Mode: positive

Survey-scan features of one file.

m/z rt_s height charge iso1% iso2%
499.501 964 1.6e1 - - -
485.342 964 1.5e1 - - -
508.468 964 7.0e1 1 34 -
526.526 964 6.3e1 1 44 -
639.632 964 3.8e1 - - -
497.470 964 2.5e1 - - -
599.503 964 2.3e1 - - -
110.017 964 1.8e1 - - -
567.545 965 6.4e1 - - -
430.902 965 4.1e1 - - -
542.552 965 3.6e1 - - -
691.683 965 2.6e1 - - -
399.286 965 1.6e1 - - -
621.599 965 6.6e1 - - -
600.547 965 5.7e1 - - -
569.561 965 5.5e1 - - -
583.588 965 4.9e1 - - -
146.978 965 4.1e1 - - -
561.516 965 3.5e1 - - -
732.710 965 2.9e1 - - -
385.275 965 2.1e1 - - -
744.734 965 1.8e1 - - -
574.520 966 7.4e1 - - -
647.602 966 5.1e1 - - -
498.495 966 4.6e1 - - -
141.951 966 2.9e1 - - -
492.442 966 2.6e1 - - -
742.692 966 2.2e1 - - -
103.954 966 2.1e1 - - -
534.493 966 5.8e1 - - -
186.976 966 2.7e1 - - -
634.875 966 2.1e1 - - -
145.949 966 2.0e1 - - -
456.448 966 1.8e1 - - -
768.716 966 1.2e1 - - -
629.579 967 4.3e1 - - -
535.499 967 3.4e1 - - -
693.688 967 2.5e1 - - -
708.720 967 2.4e1 - - -
721.724 967 1.8e1 - - -
469.923 967 1.7e1 - - -
485.332 967 1.7e1 - - -
493.445 967 1.5e1 - - -
581.574 967 6.3e1 - - -
510.488 967 6.3e1 - - -
649.630 967 5.0e1 - - -
677.659 967 3.4e1 - - -
487.357 967 2.4e1 - - -
570.473 967 2.2e1 - - -
441.305 967 2.0e1 - - -
699.636 967 1.9e1 - - -
456.435 967 1.3e1 - - -
157.081 968 7.0e1 - - -
635.625 968 5.0e1 - - -
496.475 968 5.0e1 - - -
589.543 968 3.6e1 - - -
643.573 968 3.5e1 - - -
597.598 968 3.5e1 - - -
645.608 968 3.4e1 - - -
641.560 968 2.7e1 - - -
144.979 968 6.5e1 - - -
567.553 968 5.6e1 - - -
678.677 968 5.4e1 - - -
614.547 968 5.4e1 - - -
669.593 968 2.3e1 - - -
703.688 968 1.9e1 - - -
136.017 968 1.4e1 - - -
658.606 969 6.0e1 - - -
654.586 969 3.8e1 - - -
722.718 969 2.1e1 - - -
610.608 969 7.5e1 - - -
560.504 969 6.9e1 - - -
664.660 969 6.9e1 - - -
553.541 969 6.0e1 - - -
651.658 969 4.2e1 - - -
566.886 969 2.5e1 - - -
110.015 969 1.7e1 - - -
642.583 970 5.9e1 - - -
691.688 970 2.7e1 - - -
393.282 970 1.6e1 - - -
607.573 970 6.2e1 - - -
647.608 970 4.6e1 - - -
265.958 970 4.1e1 - - -
139.983 970 3.7e1 - - -
518.457 970 3.5e1 - - -
480.441 970 3.3e1 - - -
625.528 970 2.8e1 - - -
509.473 970 2.6e1 - - -
507.457 970 2.3e1 - - -
185.108 970 1.5e1 - - -
534.495 971 5.6e1 - - -
637.635 971 4.8e1 - - -
338.333 971 4.7e1 - - -
665.658 971 3.1e1 - - -
702.851 971 2.1e1 - - -
633.599 971 5.2e1 - - -
587.510 971 3.2e1 - - -
673.621 971 2.9e1 - - -
724.676 971 2.8e1 - - -
584.496 971 2.5e1 - - -
443.318 971 1.4e1 - - -
614.559 972 4.9e1 - - -
704.678 972 4.5e1 - - -
184.983 972 4.1e1 - - -
700.656 972 3.6e1 - - -
542.544 972 3.6e1 - - -
675.636 972 3.1e1 - - -
655.586 972 2.8e1 - - -
571.484 972 2.3e1 - - -
140.991 972 2.2e1 - - -
656.595 972 5.2e1 - - -
591.562 972 5.2e1 - - -
704.690 972 4.4e1 - - -
657.594 972 3.8e1 - - -
629.563 972 3.8e1 - - -
584.597 972 3.6e1 - - -
413.257 972 3.4e1 - - -
698.641 972 2.9e1 - - -
653.661 972 2.6e1 - - -
682.609 972 2.4e1 - - -
509.465 972 2.3e1 - - -
712.670 972 2.2e1 - - -
144.981 973 7.6e1 - - -
577.532 973 5.2e1 - - -
688.653 973 5.0e1 1 50 -
553.534 973 4.9e1 - - -
663.644 973 4.4e1 - - -
514.517 973 2.8e1 - - -
407.324 973 2.7e1 - - -
129.983 973 2.6e1 - - -
500.506 973 1.8e1 - - -
638.636 973 6.7e1 - - -
625.628 973 3.7e1 - - -
639.648 973 3.3e1 - - -
742.693 973 2.4e1 - - -
454.434 973 1.8e1 - - -
676.659 974 6.6e1 - - -
581.572 974 6.0e1 - - -
619.586 974 5.6e1 - - -
658.615 974 5.6e1 - - -
512.504 974 4.7e1 - - -
716.681 974 3.0e1 - - -
685.624 974 2.5e1 - - -
746.721 974 2.3e1 - - -
557.468 974 2.1e1 - - -
742.724 974 2.1e1 - - -
497.474 974 2.0e1 - - -
313.230 974 1.2e1 - - -
698.636 974 3.7e1 - - -
674.643 975 6.3e1 - - -
586.516 975 4.7e1 - - -
626.536 975 3.2e1 - - -
714.660 975 3.2e1 - - -
730.711 975 2.7e1 - - -
687.636 975 2.6e1 - - -
573.497 975 2.3e1 - - -
478.428 975 1.8e1 - - -
701.660 975 1.7e1 - - -
540.541 975 6.9e1 1 44 -
642.575 975 5.3e1 - - -
470.460 975 2.7e1 - - -
519.459 975 2.0e1 - - -
838.809 975 1.7e1 - - -
136.017 975 1.7e1 - - -
551.520 976 6.0e1 - - -
496.470 976 4.8e1 - - -
634.874 976 3.7e1 - - -
518.465 976 2.8e1 - - -
422.324 976 1.3e1 - - -
522.485 976 5.9e1 - - -
623.604 976 5.3e1 - - -
537.501 976 5.2e1 - - -
539.528 976 4.2e1 - - -
563.526 976 4.1e1 - - -
677.663 976 3.9e1 - - -
694.699 976 3.8e1 - - -
670.610 976 3.7e1 - - -
158.961 977 6.1e1 - - -
635.132 977 5.8e1 - - -
567.558 977 5.5e1 - - -
563.515 977 5.4e1 - - -
603.557 977 5.2e1 - - -
631.575 977 4.3e1 - - -
537.511 977 4.2e1 - - -
583.581 977 3.9e1 - - -
561.510 977 3.8e1 - - -
139.986 977 3.4e1 - - -
484.480 977 3.4e1 - - -
533.481 977 2.4e1 - - -
681.685 977 2.1e1 - - -
466.419 977 1.7e1 - - -
658.604 977 6.2e1 - - -
637.628 977 4.9e1 - - -
663.635 977 4.4e1 - - -
413.263 977 2.9e1 - - -
434.309 977 2.3e1 - - -
802.761 977 1.8e1 - - -
406.317 978 7.3e1 - - -
574.522 978 7.0e1 1 56 -
549.507 978 4.1e1 - - -
